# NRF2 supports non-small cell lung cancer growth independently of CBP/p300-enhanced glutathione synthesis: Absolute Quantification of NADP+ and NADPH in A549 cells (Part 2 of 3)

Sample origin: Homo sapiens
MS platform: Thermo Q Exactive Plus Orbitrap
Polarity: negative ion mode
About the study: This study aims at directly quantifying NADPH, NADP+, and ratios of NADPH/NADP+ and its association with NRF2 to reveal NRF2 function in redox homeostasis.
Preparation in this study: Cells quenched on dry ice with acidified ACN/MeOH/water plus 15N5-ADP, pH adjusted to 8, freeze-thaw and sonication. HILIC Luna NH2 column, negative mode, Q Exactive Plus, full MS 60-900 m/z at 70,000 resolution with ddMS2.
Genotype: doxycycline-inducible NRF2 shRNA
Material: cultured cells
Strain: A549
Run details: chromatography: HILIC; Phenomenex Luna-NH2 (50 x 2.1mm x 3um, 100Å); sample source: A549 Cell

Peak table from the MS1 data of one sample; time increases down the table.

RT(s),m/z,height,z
49,306.086,1.3e5,-
49,494.947,9.1e4,-
49,166.018,5.7e5,-
49,158.995,3.2e5,-
49,153.029,2.1e5,-
49,337.236,1.0e5,-
49,362.988,9.8e4,-
49,61.988,1.9e6,-
49,235.182,4.6e5,-
49,172.080,3.7e5,-
49,132.050,2.9e5,-
49,228.151,1.7e5,-
49,254.091,1.5e5,-
49,412.946,1.2e5,-
49,546.974,1.2e5,-
49,664.984,9.5e4,-
49,195.051,9.4e4,-
49,427.965,8.4e4,-
49,658.957,7.1e4,-
50,73.030,6.2e5,-
50,280.985,1.3e5,-
50,176.039,1.3e5,-
50,480.986,9.9e4,-
50,137.036,8.3e4,-
50,428.919,7.7e4,-
50,556.944,7.4e4,-
50,233.155,7.2e4,-
50,427.256,7.1e4,-
50,156.984,2.6e5,-
50,509.968,8.6e4,-
50,419.978,8.4e4,-
50,222.000,7.7e4,-
50,434.948,1.2e5,-
50,568.982,1.0e5,-
51,224.120,9.9e4,-
51,486.975,9.9e4,-
51,564.932,9.1e4,-
51,591.025,8.8e4,-
51,89.025,7.4e5,-
51,325.184,1.3e5,-
51,213.086,1.3e5,-
51,62.022,1.1e5,-
51,538.999,9.5e4,-
51,135.046,7.1e4,-
51,548.958,1.3e5,-
51,532.983,8.4e4,-
51,606.999,7.5e4,-
52,218.963,2.1e5,-
52,154.037,9.7e4,-
52,444.951,8.4e4,-
52,389.988,7.6e4,-
52,152.003,2.7e5,-
52,397.987,1.5e5,-
52,202.026,1.2e5,-
52,510.923,1.1e5,-
52,61.021,1.1e5,-
52,99.007,1.3e6,-
52,164.039,8.8e4,-
52,169.012,7.8e4,-
52,181.014,7.1e4,-
52,368.977,1.4e5,-
52,84.951,8.5e4,-
52,227.139,7.1e4,-
53,246.981,7.2e5,1
53,315.983,1.5e5,-
53,592.927,1.1e5,-
53,378.962,8.6e4,-
53,419.977,7.9e4,-
53,172.099,1.6e5,-
53,201.117,7.4e4,-
53,94.981,7.1e5,-
53,82.954,2.7e5,-
53,126.997,1.2e5,-
53,540.913,1.1e5,-
53,486.960,8.0e4,-
54,99.007,1.4e6,-
54,225.100,1.3e5,-
54,206.005,8.4e4,-
54,682.928,8.2e4,-
54,178.985,8.8e4,-
55,124.002,9.9e5,-
55,316.978,9.6e4,-
55,264.953,8.0e4,-
55,268.117,6.6e5,1
55,172.081,4.9e5,-
55,294.961,4.6e5,-
55,156.984,2.8e5,-
55,157.064,1.6e5,-
55,350.120,1.1e5,-
55,362.948,9.1e4,-
55,365.267,9.0e4,-
55,219.007,5.3e5,-
55,256.966,1.3e5,-
55,352.945,1.2e5,-
55,354.016,1.1e5,-
55,474.941,1.0e5,-
55,482.928,1.0e5,-
55,518.979,1.0e5,-
55,502.976,8.1e4,-
55,236.185,8.0e4,-
56,262.955,8.0e5,-
56,208.096,7.3e5,1
56,442.936,2.7e5,-
56,314.970,8.7e4,-
56,125.043,8.6e4,-
56,141.042,1.1e5,-
56,398.982,8.8e4,-
56,600.926,8.4e4,-
56,346.917,7.8e4,-
56,75.009,7.4e4,-
56,211.059,7.1e4,-
56,140.964,8.2e4,-
57,344.958,6.8e5,1
57,360.933,3.5e5,-
57,235.084,3.3e5,-
57,278.929,3.1e5,-
57,268.182,2.7e5,-
57,311.169,1.7e5,-
57,272.013,1.6e5,-
57,466.954,1.5e5,-
57,177.023,1.5e5,-
57,216.989,1.1e5,-
57,60.020,9.1e4,-
57,63.993,9.0e4,-
57,162.940,8.3e4,-
57,514.303,8.0e4,-
57,73.030,6.1e5,-
57,216.994,2.4e5,-
57,494.962,1.4e5,-
57,376.906,8.8e4,-
57,263.959,8.1e4,-
57,374.992,3.2e5,-
57,412.958,1.2e5,-
57,61.020,7.9e4,-
57,297.153,7.7e4,-
57,187.010,7.5e4,-
57,569.335,7.0e4,-
58,143.991,2.3e5,-
58,168.103,1.6e5,-
58,196.033,1.2e5,-
58,458.909,1.2e5,-
58,253.075,8.8e4,-
58,290.099,8.8e4,-
58,553.339,7.5e4,-
58,212.054,7.3e4,-
58,274.060,7.2e4,-
58,202.126,7.1e4,-
58,491.302,7.0e4,-
58,172.103,7.6e4,-
58,141.013,1.5e6,-
58,99.007,1.3e6,-
58,156.998,2.1e5,-
58,541.339,1.0e5,-
58,170.119,9.4e4,-
58,211.065,7.3e4,-
59,76.970,3.2e5,-
59,330.943,1.2e5,-
59,169.087,8.7e4,-
59,155.947,4.6e5,1
59,172.098,3.0e5,-
59,176.047,2.2e5,-
59,156.997,1.7e5,-
59,277.036,1.3e5,-
59,126.101,1.2e5,-
59,169.012,1.1e5,-
59,217.017,1.0e5,-
59,392.938,8.1e4,-
59,503.005,8.0e4,-
59,232.979,7.3e5,-
59,226.135,3.8e5,-
59,117.056,2.9e5,-
59,117.002,8.4e4,-
59,61.021,7.9e4,-
59,343.224,7.9e4,-
59,233.979,7.6e4,-
59,129.031,7.1e4,-
59,174.060,7.0e4,-
60,96.977,5.3e5,-
60,136.937,4.2e5,-
60,255.233,1.3e6,1
60,125.098,1.0e6,-
60,338.999,2.4e5,-
60,302.948,2.2e5,-
60,286.974,2.1e5,-
60,129.046,9.0e4,-
60,143.021,1.7e6,-
60,156.945,3.3e5,-
60,358.243,3.3e5,-
60,173.958,3.1e5,-
60,126.906,2.7e5,-
60,187.107,2.0e5,-
60,142.124,1.8e5,-
60,203.023,1.4e5,-
60,400.982,1.1e5,-
60,300.107,9.1e4,-
60,406.987,7.7e4,-
60,140.991,7.5e4,-
61,99.007,1.5e6,-
61,283.264,1.3e6,1
61,314.980,1.2e6,-
